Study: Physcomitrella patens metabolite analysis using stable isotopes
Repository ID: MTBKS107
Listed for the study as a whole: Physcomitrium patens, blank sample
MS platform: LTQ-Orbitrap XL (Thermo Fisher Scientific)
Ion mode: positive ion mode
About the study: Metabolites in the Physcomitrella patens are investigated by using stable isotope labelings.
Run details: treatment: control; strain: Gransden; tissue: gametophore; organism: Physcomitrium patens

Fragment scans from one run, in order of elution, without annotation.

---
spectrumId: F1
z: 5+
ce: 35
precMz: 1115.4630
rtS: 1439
MZ: [1081.3409, 1091.7927, 1097.2214, 1279.0376, 1324.1984, 1327.3195, 1328.1310, 1331.2684, 1332.1782, 1335.8177, 1336.8136, 1347.8256, 1348.5961, 1351.9657, 1352.7722, 1356.4916, 1357.2173, 1364.8251, 1365.4480, 1368.4508, 1369.1710, 1371.4659]
h: [42, 14, 19, 24, 14, 15, 23, 25, 16, 12, 15, 19, 13, 26, 100, 15, 16, 29, 16, 31, 20, 21]

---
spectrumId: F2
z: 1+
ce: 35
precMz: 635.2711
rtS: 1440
MZ: [398.2521, 454.1936, 470.2142, 472.1979, 473.2526, 480.1567, 498.1067, 589.3085, 590.2628, 599.1982, 607.1420, 608.1740, 617.1905, 618.2247]
h: [2, 5, 3, 9, 2, 4, 5, 23, 7, 2, 19, 5, 100, 20]

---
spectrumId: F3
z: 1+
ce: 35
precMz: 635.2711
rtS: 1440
MZ: [398.2324, 444.2763, 454.2311, 455.2803, 470.1214, 471.4230, 472.2866, 473.2924, 480.2128, 498.2457, 589.2722, 590.3060, 599.2121, 607.2630, 608.2054, 617.2368, 618.2131]
h: [3, 3, 9, 3, 6, 3, 21, 4, 6, 8, 35, 12, 3, 36, 11, 100, 29]

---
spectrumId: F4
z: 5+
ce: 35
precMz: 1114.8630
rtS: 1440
MZ: [1080.7009, 1081.3069, 1085.8451, 1093.5428, 1096.6857, 1278.9797, 1324.7731, 1327.6327, 1330.2301, 1331.1455, 1332.0553, 1335.6735, 1347.8129, 1348.5966, 1352.1149, 1352.8008, 1356.5514, 1360.7377, 1364.7444, 1365.4576, 1368.6630, 1370.7719]
h: [30, 46, 27, 21, 31, 66, 22, 55, 21, 34, 34, 31, 42, 26, 96, 100, 61, 35, 65, 26, 70, 31]

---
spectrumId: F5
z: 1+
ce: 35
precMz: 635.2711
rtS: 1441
MZ: [445.3166, 454.2901, 455.2657, 456.1885, 471.2043, 472.2386, 473.1919, 474.2647, 481.1529, 482.1779, 499.1444, 500.1722, 589.3223, 590.3316, 591.3389, 600.1946, 607.5344, 608.3531, 609.3135, 617.5516, 618.2645, 619.2453]
h: [3, 4, 6, 5, 5, 9, 13, 10, 4, 3, 6, 5, 4, 23, 33, 3, 3, 26, 22, 8, 61, 100]

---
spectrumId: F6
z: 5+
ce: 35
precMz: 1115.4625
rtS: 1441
MZ: [1081.3738, 1086.1600, 1091.9744, 1096.7988, 1097.5704, 1272.1705, 1278.6782, 1279.4551, 1317.1667, 1324.5330, 1327.6281, 1330.7101, 1331.7236, 1348.1737, 1352.4396, 1353.2372, 1356.6794, 1360.7821, 1364.5880, 1365.4489, 1368.6221, 1369.5450]
h: [40, 18, 21, 16, 22, 20, 17, 29, 20, 22, 26, 23, 45, 39, 100, 53, 40, 20, 52, 24, 55, 20]

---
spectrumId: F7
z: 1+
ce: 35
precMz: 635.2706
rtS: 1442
MZ: [454.2559, 470.1074, 472.2153, 473.2811, 480.2092, 498.1675, 589.2232, 590.2846, 599.2818, 607.2061, 608.2926, 617.1961, 618.2794]
h: [4, 4, 9, 2, 4, 4, 20, 8, 2, 17, 5, 100, 19]

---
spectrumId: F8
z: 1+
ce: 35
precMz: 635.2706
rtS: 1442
MZ: [398.1967, 444.2779, 454.1931, 455.2780, 470.1631, 472.1819, 473.3044, 480.1785, 498.2247, 589.2908, 590.2482, 599.2702, 607.1741, 608.2132, 617.2319, 618.2861]
h: [2, 3, 9, 2, 5, 18, 3, 5, 7, 32, 8, 3, 32, 7, 100, 20]

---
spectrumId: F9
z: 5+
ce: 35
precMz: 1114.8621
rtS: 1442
MZ: [1081.2710, 1089.3687, 1091.7067, 1097.2426, 1102.1483, 1279.2633, 1313.2822, 1324.4860, 1327.7383, 1330.3157, 1331.0575, 1331.9095, 1347.9741, 1351.9105, 1352.5569, 1356.5198, 1361.0109, 1364.1272, 1364.9845, 1367.9716, 1368.7478, 1371.5983]
h: [34, 16, 15, 23, 15, 45, 19, 21, 33, 16, 19, 36, 29, 38, 100, 36, 20, 18, 43, 18, 41, 16]

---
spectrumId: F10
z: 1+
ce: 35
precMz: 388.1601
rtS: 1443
MZ: [126.9751, 144.9474, 189.0720, 201.1177, 213.1175, 231.1896, 248.1530, 249.0562, 266.0026, 317.0892, 334.9088, 352.1331, 352.8425, 369.1786, 370.3321]
h: [13, 3, 9, 4, 29, 49, 9, 24, 7, 12, 100, 3, 20, 2, 4]

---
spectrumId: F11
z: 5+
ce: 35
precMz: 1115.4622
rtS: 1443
MZ: [1081.3560, 1086.5380, 1095.2402, 1278.9148, 1279.5469, 1320.0807, 1323.5367, 1327.7642, 1330.6881, 1331.6685, 1332.5682, 1348.2795, 1352.5912, 1353.2921, 1356.5594, 1357.2509, 1361.4437, 1364.8053, 1365.6218, 1368.6139, 1369.3090, 1371.4362]
h: [45, 22, 27, 28, 30, 26, 32, 50, 23, 37, 37, 37, 100, 62, 48, 29, 24, 46, 29, 47, 34, 30]

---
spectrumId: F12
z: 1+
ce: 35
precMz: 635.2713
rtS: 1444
MZ: [454.1904, 470.1512, 472.1873, 480.1425, 498.1372, 589.2076, 590.2535, 599.2590, 607.1224, 608.1601, 617.2263, 618.2081]
h: [5, 3, 8, 3, 4, 19, 7, 2, 16, 5, 100, 21]

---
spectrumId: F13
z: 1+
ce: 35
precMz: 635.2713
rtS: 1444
MZ: [398.2253, 426.2161, 444.2328, 454.2313, 455.2322, 470.2003, 471.4100, 472.2321, 473.2595, 480.2069, 481.2323, 498.1497, 499.1740, 589.2969, 590.2509, 599.2519, 607.1368, 608.2908, 617.2127, 618.2582]
h: [3, 2, 3, 8, 4, 6, 4, 17, 7, 5, 2, 8, 3, 29, 18, 3, 30, 15, 100, 49]

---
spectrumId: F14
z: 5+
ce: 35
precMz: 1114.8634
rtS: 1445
MZ: [1081.1646, 1095.2091, 1097.0061, 1279.0424, 1308.1121, 1319.9156, 1323.9617, 1327.6840, 1330.9515, 1331.9373, 1336.4069, 1347.9941, 1352.1399, 1352.7762, 1355.7977, 1356.6178, 1360.6874, 1363.8794, 1364.8815, 1368.0511, 1368.7255, 1371.2029]
h: [75, 23, 43, 55, 22, 25, 23, 64, 29, 44, 32, 46, 93, 100, 28, 51, 24, 21, 71, 26, 63, 34]

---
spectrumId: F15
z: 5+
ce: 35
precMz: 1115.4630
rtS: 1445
MZ: [1081.1371, 1082.0854, 1278.9694, 1324.5779, 1327.9084, 1330.2328, 1331.4938, 1332.4592, 1343.4191, 1347.4008, 1348.4904, 1352.0231, 1352.9301, 1356.6516, 1357.3822, 1361.2760, 1364.0272, 1364.9186, 1365.8065, 1368.5363, 1369.2997, 1371.6646]
h: [34, 31, 24, 15, 36, 14, 33, 21, 16, 18, 31, 35, 100, 25, 14, 19, 21, 39, 15, 52, 24, 19]

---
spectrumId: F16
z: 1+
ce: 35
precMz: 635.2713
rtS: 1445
MZ: [399.2430, 454.0319, 455.2266, 456.3213, 469.9098, 471.1133, 472.2487, 473.2572, 474.1981, 481.4140, 482.3332, 500.2617, 589.6856, 590.4892, 591.4055, 601.2370, 608.4132, 609.3508, 617.3963, 618.2586, 619.2750]
h: [2, 4, 3, 4, 2, 3, 5, 6, 7, 2, 3, 4, 3, 9, 24, 4, 11, 16, 5, 21, 100]

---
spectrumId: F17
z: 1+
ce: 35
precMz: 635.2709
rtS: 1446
MZ: [454.0793, 470.2037, 472.2150, 473.2593, 480.1851, 498.1710, 589.2419, 590.2379, 607.2023, 608.1693, 617.2451, 618.2285]
h: [4, 4, 8, 2, 3, 3, 17, 6, 13, 4, 100, 21]

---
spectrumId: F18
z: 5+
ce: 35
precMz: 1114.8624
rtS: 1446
MZ: [1081.2239, 1082.3271, 1089.4083, 1095.1240, 1097.1595, 1279.2974, 1320.4181, 1324.5642, 1327.7766, 1330.1892, 1331.0714, 1332.0043, 1335.6310, 1348.3043, 1352.1234, 1352.7899, 1356.4015, 1357.3074, 1364.1501, 1365.0364, 1368.6633, 1371.1403]
h: [69, 25, 22, 27, 31, 55, 37, 25, 62, 23, 35, 42, 22, 37, 85, 100, 50, 22, 33, 56, 91, 29]

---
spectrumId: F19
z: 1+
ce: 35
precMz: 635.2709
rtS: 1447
MZ: [398.1889, 444.1454, 454.2122, 455.2246, 470.1683, 471.3354, 472.2499, 473.2617, 480.1934, 481.2173, 498.1744, 499.1785, 589.2524, 590.3033, 599.2206, 600.3398, 607.2240, 608.1947, 617.2291, 618.2403]
h: [3, 3, 10, 4, 5, 3, 17, 7, 6, 2, 8, 3, 29, 19, 3, 3, 31, 14, 100, 57]

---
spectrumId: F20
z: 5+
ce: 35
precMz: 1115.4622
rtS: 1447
MZ: [1080.8992, 1081.6150, 1097.0205, 1279.3461, 1323.6700, 1327.8215, 1330.1592, 1331.2736, 1332.3059, 1336.6216, 1348.1106, 1349.0353, 1351.3912, 1352.6595, 1354.1218, 1356.8960, 1364.4286, 1365.2096, 1368.4884, 1369.2271, 1371.0680, 1371.8707]
h: [12, 23, 15, 20, 13, 22, 10, 25, 24, 15, 19, 11, 12, 100, 9, 27, 19, 28, 27, 23, 13, 10]

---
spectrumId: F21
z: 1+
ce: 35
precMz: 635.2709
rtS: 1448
MZ: [455.3484, 456.2765, 470.9925, 472.1985, 473.2231, 474.1313, 481.2695, 482.2499, 499.1113, 500.1572, 590.4254, 591.3530, 601.2781, 608.4046, 609.2742, 617.2462, 618.4103, 619.2846]
h: [3, 4, 2, 5, 7, 6, 2, 3, 2, 4, 9, 23, 5, 8, 20, 4, 15, 100]

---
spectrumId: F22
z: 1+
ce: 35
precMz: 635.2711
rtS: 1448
MZ: [454.1245, 470.1518, 472.2537, 480.1724, 498.1879, 589.3067, 590.2598, 607.2403, 608.2936, 617.2227, 618.2757]
h: [5, 3, 9, 3, 3, 16, 6, 13, 4, 100, 20]

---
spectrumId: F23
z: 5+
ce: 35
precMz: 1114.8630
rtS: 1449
MZ: [1081.2206, 1091.4882, 1096.6600, 1278.6305, 1279.3142, 1323.7341, 1327.4076, 1330.6869, 1331.3082, 1331.9681, 1336.1553, 1339.3824, 1347.7594, 1348.5208, 1352.4908, 1355.9622, 1356.6869, 1361.3553, 1364.3497, 1365.1147, 1367.7701, 1368.6315]
h: [38, 12, 12, 13, 13, 14, 29, 13, 12, 20, 21, 12, 18, 15, 100, 16, 29, 11, 31, 17, 11, 36]

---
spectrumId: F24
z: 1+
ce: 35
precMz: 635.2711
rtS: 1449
MZ: [235.1844, 398.2015, 444.2040, 454.1061, 455.2558, 470.2346, 471.3306, 472.2331, 473.3215, 480.1810, 481.3050, 498.1954, 499.2432, 589.2422, 590.2623, 599.2722, 600.2466, 607.1761, 608.3026, 617.2258, 618.2148]
h: [2, 3, 3, 10, 4, 4, 4, 20, 9, 6, 3, 8, 3, 29, 25, 3, 3, 34, 18, 100, 72]

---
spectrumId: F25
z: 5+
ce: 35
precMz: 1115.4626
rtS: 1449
MZ: [1081.2625, 1082.4829, 1085.3796, 1086.4077, 1091.7743, 1095.4243, 1279.3307, 1320.5677, 1323.8444, 1326.9857, 1327.9857, 1330.6470, 1331.9968, 1336.2311, 1347.8390, 1352.5347, 1353.2485, 1356.4467, 1357.3214, 1361.0009, 1365.0634, 1368.6707]
h: [53, 21, 15, 15, 22, 13, 30, 16, 20, 17, 38, 19, 29, 19, 22, 100, 40, 30, 24, 20, 48, 56]

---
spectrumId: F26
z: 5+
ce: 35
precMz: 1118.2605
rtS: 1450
MZ: [1084.5067, 1098.0417, 1105.2931, 1278.9282, 1307.6108, 1324.9203, 1327.7286, 1328.4958, 1332.0017, 1334.8077, 1335.7798, 1336.6967, 1340.5430, 1351.8708, 1352.6490, 1356.3087, 1357.0265, 1360.5380, 1365.0844, 1368.8513, 1369.6522, 1372.5353]
h: [65, 17, 26, 24, 15, 16, 26, 19, 50, 25, 18, 16, 18, 23, 21, 100, 45, 45, 15, 25, 16, 39]

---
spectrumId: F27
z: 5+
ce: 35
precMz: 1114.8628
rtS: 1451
MZ: [1081.2131, 1082.1753, 1097.4454, 1279.6056, 1323.3372, 1324.3213, 1327.5011, 1328.4331, 1329.7631, 1331.7313, 1347.9657, 1348.6703, 1351.7753, 1352.5536, 1353.4086, 1356.0568, 1356.6676, 1357.3358, 1360.8866, 1364.2909, 1365.3499, 1368.6724]
h: [50, 28, 20, 24, 22, 25, 53, 27, 23, 26, 23, 30, 31, 100, 91, 26, 29, 33, 34, 26, 64, 66]

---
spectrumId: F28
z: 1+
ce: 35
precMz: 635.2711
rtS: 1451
MZ: [454.1641, 470.1655, 472.2246, 480.1566, 498.2310, 589.2377, 599.2154, 606.7324, 607.3354, 617.1853]
h: [6, 4, 11, 4, 5, 24, 3, 3, 18, 100]

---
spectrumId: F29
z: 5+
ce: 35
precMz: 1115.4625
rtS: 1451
MZ: [1081.3813, 1095.1705, 1096.9016, 1279.2002, 1320.7168, 1324.0312, 1327.4404, 1328.3401, 1330.4354, 1331.3837, 1332.2020, 1336.0486, 1348.3297, 1351.7969, 1352.5029, 1353.1893, 1356.4653, 1357.1014, 1364.2717, 1365.2015, 1369.0098, 1371.2131]
h: [61, 22, 21, 29, 21, 26, 34, 25, 24, 29, 37, 30, 41, 26, 99, 88, 30, 29, 44, 61, 100, 36]

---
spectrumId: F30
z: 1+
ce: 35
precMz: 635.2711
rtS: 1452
MZ: [454.2065, 455.2117, 470.1461, 471.1572, 472.1445, 473.1909, 480.2184, 481.2539, 498.0141, 499.1733, 589.2827, 590.3358, 600.3570, 607.1829, 608.1624, 617.1650, 618.2219]
h: [6, 5, 4, 4, 13, 9, 3, 4, 5, 5, 18, 26, 2, 17, 24, 47, 100]

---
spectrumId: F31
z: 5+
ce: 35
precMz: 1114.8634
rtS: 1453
MZ: [1081.1034, 1082.0853, 1097.1626, 1279.0281, 1328.1622, 1330.3030, 1331.3048, 1331.9379, 1332.6476, 1336.5868, 1348.2968, 1352.1436, 1353.1237, 1356.1617, 1357.1818, 1361.3196, 1364.2227, 1365.0934, 1366.0662, 1368.3374, 1369.2009, 1371.6692]
h: [47, 28, 19, 19, 35, 17, 30, 22, 25, 20, 31, 59, 100, 26, 38, 20, 17, 51, 17, 41, 39, 18]

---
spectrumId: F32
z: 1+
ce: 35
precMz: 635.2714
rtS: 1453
MZ: [398.1007, 444.2620, 454.1799, 470.0990, 472.2892, 480.2573, 498.2081, 589.2510, 599.2875, 607.1705, 617.1989]
h: [2, 2, 7, 5, 11, 4, 4, 26, 3, 33, 100]

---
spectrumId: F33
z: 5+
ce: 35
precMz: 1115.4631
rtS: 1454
MZ: [1081.3328, 1082.2308, 1279.1567, 1320.3479, 1323.5721, 1324.6710, 1327.1556, 1328.0731, 1330.7935, 1332.2516, 1336.2599, 1347.7843, 1348.5358, 1351.9781, 1352.8750, 1356.2963, 1357.0830, 1360.8419, 1364.7650, 1367.8541, 1368.9543, 1371.0930]
h: [25, 12, 23, 13, 11, 12, 11, 26, 17, 23, 17, 16, 16, 21, 100, 17, 20, 14, 42, 13, 48, 12]

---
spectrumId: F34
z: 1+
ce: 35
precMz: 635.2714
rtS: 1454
MZ: [454.2214, 455.2719, 470.3151, 471.1644, 472.2253, 473.2885, 480.2551, 481.2295, 498.1360, 499.2497, 589.2119, 590.3261, 600.2809, 607.2293, 608.2953, 617.2216, 618.2273]
h: [3, 7, 2, 2, 7, 7, 3, 3, 3, 3, 10, 26, 2, 16, 43, 26, 100]

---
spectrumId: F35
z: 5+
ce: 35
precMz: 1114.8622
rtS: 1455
MZ: [1081.0179, 1081.9990, 1095.1293, 1097.1796, 1279.0846, 1327.1750, 1328.0283, 1330.6755, 1331.4503, 1332.1190, 1348.3522, 1349.2543, 1351.9403, 1352.7174, 1353.6825, 1356.2894, 1357.4396, 1364.5172, 1365.2762, 1368.4496, 1369.2821, 1371.7653]
h: [28, 29, 15, 17, 25, 21, 29, 15, 24, 19, 26, 15, 19, 100, 40, 22, 21, 30, 32, 48, 15, 18]

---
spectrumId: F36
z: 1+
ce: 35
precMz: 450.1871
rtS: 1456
MZ: [164.0792, 180.1326, 182.0920, 285.1990, 303.1674, 309.0779, 311.1465, 321.0925, 414.2097, 432.1009]
h: [7, 3, 6, 4, 68, 29, 75, 22, 3, 100]

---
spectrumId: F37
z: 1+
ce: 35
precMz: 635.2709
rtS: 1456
MZ: [444.2028, 454.2859, 470.1981, 472.1758, 480.2661, 498.2680, 589.2269, 599.2849, 606.7039, 607.4099, 617.2046]
h: [2, 6, 5, 13, 4, 5, 27, 3, 4, 62, 100]

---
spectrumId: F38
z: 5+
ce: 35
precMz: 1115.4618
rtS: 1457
MZ: [1081.3960, 1086.4209, 1089.5331, 1278.8484, 1279.7522, 1324.6520, 1328.1119, 1330.5875, 1331.2903, 1336.6364, 1347.7717, 1348.6554, 1351.7145, 1352.3251, 1352.9796, 1356.6069, 1364.3790, 1365.2933, 1368.2535, 1368.8585, 1369.5454, 1371.2987]
h: [26, 18, 17, 21, 22, 18, 30, 23, 17, 19, 25, 18, 18, 36, 100, 39, 28, 59, 21, 32, 21, 23]

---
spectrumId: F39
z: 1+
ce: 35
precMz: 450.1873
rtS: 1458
MZ: [164.1560, 180.1201, 182.1312, 285.1667, 303.0959, 309.0163, 311.0898, 321.0150, 432.0803, 433.0501]
h: [5, 3, 5, 4, 71, 32, 100, 23, 72, 2]

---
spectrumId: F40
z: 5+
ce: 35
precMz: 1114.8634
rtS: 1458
MZ: [1080.8937, 1081.5874, 1095.1122, 1096.9319, 1279.0764, 1302.9597, 1313.0364, 1324.0255, 1327.2113, 1328.0084, 1330.9352, 1331.8407, 1336.0541, 1347.8533, 1352.0497, 1352.7650, 1356.2571, 1360.4690, 1364.4469, 1365.2217, 1368.4137, 1371.1918]
h: [36, 19, 20, 28, 57, 19, 23, 29, 28, 20, 18, 45, 20, 47, 100, 73, 46, 26, 42, 29, 64, 28]

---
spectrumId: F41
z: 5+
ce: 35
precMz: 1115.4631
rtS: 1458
MZ: [1081.2819, 1095.1672, 1097.0474, 1278.8584, 1279.8116, 1324.2726, 1327.6068, 1328.3615, 1330.4806, 1331.7260, 1339.7328, 1347.8760, 1348.6090, 1351.7223, 1352.7444, 1356.4491, 1357.1086, 1360.7854, 1364.5103, 1365.3180, 1368.8459, 1371.4012]
h: [38, 12, 13, 13, 13, 19, 23, 12, 21, 29, 13, 21, 20, 12, 100, 21, 13, 12, 19, 26, 49, 14]

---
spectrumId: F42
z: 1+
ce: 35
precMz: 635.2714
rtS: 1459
MZ: [398.1411, 444.2626, 454.2357, 470.1586, 472.1414, 480.2544, 498.1573, 589.2078, 599.2036, 606.6935, 607.3126, 616.6063, 617.2274]
h: [3, 2, 7, 4, 15, 5, 7, 30, 3, 9, 67, 12, 100]

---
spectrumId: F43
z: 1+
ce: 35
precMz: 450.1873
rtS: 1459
MZ: [180.2181, 181.0907, 182.0894, 183.1685, 286.2150, 303.2921, 304.2344, 309.0662, 310.1065, 311.1063, 312.1588, 321.0345, 322.2072, 432.4376, 433.1521, 434.0162]
h: [3, 4, 4, 3, 3, 40, 67, 20, 24, 33, 70, 7, 19, 22, 100, 2]

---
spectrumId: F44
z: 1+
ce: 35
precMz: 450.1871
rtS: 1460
MZ: [164.1209, 180.1475, 182.0660, 285.2379, 303.1468, 309.0796, 311.0645, 321.0493, 432.0830, 433.0081]
h: [5, 3, 5, 3, 71, 33, 100, 21, 79, 2]

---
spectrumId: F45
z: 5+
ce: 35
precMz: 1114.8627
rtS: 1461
MZ: [1081.0833, 1097.1785, 1278.9432, 1303.1996, 1312.9407, 1320.4332, 1323.0059, 1324.1616, 1327.5048, 1330.5109, 1331.9479, 1336.7537, 1348.1957, 1351.5198, 1352.4357, 1356.4100, 1360.8788, 1363.8469, 1364.5121, 1365.1432, 1368.5454, 1371.2585]
h: [28, 15, 28, 12, 17, 19, 11, 14, 19, 25, 36, 14, 25, 15, 100, 35, 19, 17, 19, 34, 52, 20]

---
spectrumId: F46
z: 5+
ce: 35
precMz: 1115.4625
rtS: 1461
MZ: [1081.3655, 1089.0510, 1091.5582, 1097.2125, 1278.9712, 1320.9371, 1327.5980, 1328.4410, 1331.0314, 1331.9401, 1336.5405, 1344.0377, 1348.1893, 1352.7751, 1354.2585, 1356.6715, 1360.7711, 1364.4335, 1365.3635, 1368.5026, 1369.3190, 1371.6188]
h: [46, 12, 11, 14, 16, 15, 21, 14, 13, 26, 15, 11, 22, 100, 13, 34, 13, 17, 36, 41, 13, 16]

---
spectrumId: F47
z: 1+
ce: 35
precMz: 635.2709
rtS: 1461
MZ: [398.1851, 444.2087, 454.3099, 470.1456, 472.2153, 480.2401, 498.2719, 589.2338, 599.3098, 607.2673, 617.2095]
h: [2, 2, 8, 5, 16, 6, 5, 24, 3, 53, 100]

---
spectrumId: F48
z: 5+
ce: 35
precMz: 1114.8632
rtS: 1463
MZ: [1080.8677, 1081.6047, 1092.0394, 1278.9867, 1279.7693, 1303.2834, 1316.4236, 1323.5015, 1327.6820, 1328.6997, 1330.8331, 1332.1676, 1336.4337, 1348.0553, 1352.3140, 1353.1522, 1353.8707, 1356.6295, 1361.2869, 1364.4589, 1365.2311, 1368.8571]
h: [22, 41, 24, 26, 25, 19, 18, 18, 53, 30, 38, 37, 26, 24, 100, 85, 19, 41, 22, 31, 46, 78]

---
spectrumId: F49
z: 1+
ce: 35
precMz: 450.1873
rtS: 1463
MZ: [164.1225, 180.0849, 182.0375, 285.1849, 303.1059, 309.0940, 311.0387, 321.1942, 414.3208, 432.0668]
h: [7, 3, 6, 5, 64, 27, 74, 21, 3, 100]

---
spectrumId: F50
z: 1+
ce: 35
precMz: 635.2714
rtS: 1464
MZ: [398.2680, 454.1595, 470.1965, 472.3510, 480.1796, 498.1399, 589.2756, 599.2625, 606.6469, 607.3376, 617.2177]
h: [2, 6, 4, 11, 7, 4, 23, 2, 2, 29, 100]

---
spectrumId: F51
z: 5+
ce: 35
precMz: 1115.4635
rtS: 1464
MZ: [1081.0181, 1081.7687, 1097.2938, 1279.1370, 1320.9991, 1323.4756, 1327.4401, 1328.1652, 1330.8739, 1331.7203, 1332.6412, 1336.0592, 1348.4026, 1352.4335, 1353.2313, 1356.3850, 1357.1974, 1361.0155, 1364.2227, 1365.1483, 1368.6140, 1369.4979]
h: [47, 36, 24, 38, 19, 20, 20, 36, 31, 25, 24, 35, 22, 100, 66, 33, 31, 21, 19, 64, 78, 21]

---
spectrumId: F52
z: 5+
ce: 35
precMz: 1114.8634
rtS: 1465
MZ: [1080.9401, 1081.7119, 1097.5770, 1279.3380, 1324.5502, 1327.0090, 1327.9677, 1329.8927, 1330.9291, 1331.7051, 1336.3368, 1348.3898, 1351.6772, 1352.8282, 1356.4514, 1357.2274, 1361.7252, 1364.7611, 1365.7802, 1368.4019, 1369.3688, 1370.9048]
h: [16, 36, 13, 24, 19, 16, 16, 13, 12, 31, 14, 25, 20, 100, 21, 20, 12, 42, 20, 33, 24, 13]

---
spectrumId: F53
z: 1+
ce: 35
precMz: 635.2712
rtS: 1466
MZ: [454.2193, 472.2228, 480.3273, 498.0225, 589.2125, 607.2554, 617.2108]
h: [3, 7, 3, 3, 12, 14, 100]

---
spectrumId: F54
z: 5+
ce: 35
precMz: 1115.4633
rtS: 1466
MZ: [1081.1821, 1082.0814, 1086.4719, 1095.2645, 1279.0518, 1320.7078, 1324.1112, 1327.8069, 1330.7582, 1331.5160, 1332.3154, 1336.1296, 1343.6682, 1347.9702, 1352.7843, 1356.6918, 1360.7412, 1361.5751, 1363.9468, 1365.0389, 1368.4288, 1369.1554]
h: [24, 11, 10, 10, 22, 9, 12, 20, 9, 11, 21, 8, 10, 15, 100, 35, 8, 9, 9, 35, 22, 20]

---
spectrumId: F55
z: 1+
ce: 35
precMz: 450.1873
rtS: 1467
MZ: [179.9417, 285.0788, 303.1649, 308.9902, 311.0595, 321.1643, 369.2361, 378.6680, 396.6975, 414.4012, 415.0617, 431.5237, 432.1402, 432.9273]
h: [2, 4, 59, 27, 78, 24, 3, 3, 9, 6, 13, 16, 100, 5]

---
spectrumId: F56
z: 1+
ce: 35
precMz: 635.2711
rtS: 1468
MZ: [472.1962, 480.1566, 589.2839, 590.2396, 607.1531, 608.1788, 617.2347, 618.2084]
h: [5, 2, 7, 3, 7, 3, 100, 29]

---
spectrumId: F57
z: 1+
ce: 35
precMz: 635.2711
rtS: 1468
MZ: [454.2150, 472.1374, 473.1644, 480.2139, 498.1091, 589.2778, 590.2491, 607.2198, 608.1797, 617.2012, 618.2225]
h: [3, 9, 4, 2, 2, 9, 6, 12, 6, 100, 58]

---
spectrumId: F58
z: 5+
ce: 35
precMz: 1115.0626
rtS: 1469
MZ: [1081.1570, 1095.0907, 1096.8635, 1278.7330, 1279.5674, 1305.9463, 1319.9918, 1323.6199, 1327.9387, 1330.3027, 1331.8481, 1336.1737, 1343.6683, 1348.4081, 1351.8456, 1352.6637, 1356.2928, 1357.0621, 1363.9419, 1364.9958, 1368.4957, 1371.6123]
h: [47, 20, 16, 21, 17, 14, 20, 18, 18, 24, 48, 28, 15, 22, 14, 100, 27, 17, 17, 50, 49, 15]

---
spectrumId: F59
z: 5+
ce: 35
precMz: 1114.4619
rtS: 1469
MZ: [1065.5713, 1080.9525, 1091.4419, 1094.9088, 1097.0032, 1278.7560, 1302.8854, 1320.1902, 1323.5217, 1324.2852, 1327.4004, 1330.5205, 1331.5991, 1335.9672, 1347.6837, 1352.2479, 1356.2672, 1360.4224, 1363.9318, 1364.8304, 1368.3116, 1370.6997]
h: [16, 41, 16, 15, 21, 43, 23, 17, 15, 12, 28, 29, 22, 19, 28, 100, 46, 27, 20, 16, 33, 15]

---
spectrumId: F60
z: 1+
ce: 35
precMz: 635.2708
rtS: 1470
MZ: [472.2285, 480.2159, 589.1979, 590.3660, 607.2148, 617.2395, 618.2247]
h: [5, 2, 6, 2, 7, 100, 26]

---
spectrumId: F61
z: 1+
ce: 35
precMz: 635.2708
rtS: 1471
MZ: [454.2006, 472.1431, 473.3179, 480.1677, 498.1198, 589.2609, 590.3381, 607.2064, 608.1710, 617.2501, 618.2375]
h: [3, 8, 3, 2, 3, 8, 5, 10, 4, 100, 52]

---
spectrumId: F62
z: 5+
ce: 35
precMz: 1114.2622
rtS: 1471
MZ: [1081.2117, 1085.9790, 1094.8823, 1096.4119, 1279.0349, 1302.8514, 1323.4902, 1327.5079, 1330.9601, 1331.9164, 1335.7217, 1347.8640, 1351.0757, 1351.9076, 1352.6207, 1356.5240, 1360.1172, 1364.2637, 1365.1848, 1368.2581, 1368.8890, 1370.8438]
h: [60, 24, 31, 15, 36, 16, 22, 49, 44, 29, 18, 21, 21, 34, 100, 40, 15, 50, 43, 26, 20, 18]

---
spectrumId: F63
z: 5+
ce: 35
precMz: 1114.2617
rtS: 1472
MZ: [1081.7415, 1097.0707, 1099.8898, 1278.9257, 1320.2015, 1324.7130, 1326.9088, 1327.6598, 1328.3813, 1330.5721, 1331.6090, 1332.3446, 1335.9829, 1348.1537, 1352.4720, 1353.1648, 1356.6361, 1357.2881, 1364.8451, 1365.6522, 1368.3130, 1369.0123]
h: [37, 27, 20, 31, 24, 28, 24, 23, 31, 44, 31, 24, 28, 50, 100, 45, 39, 25, 43, 33, 29, 36]
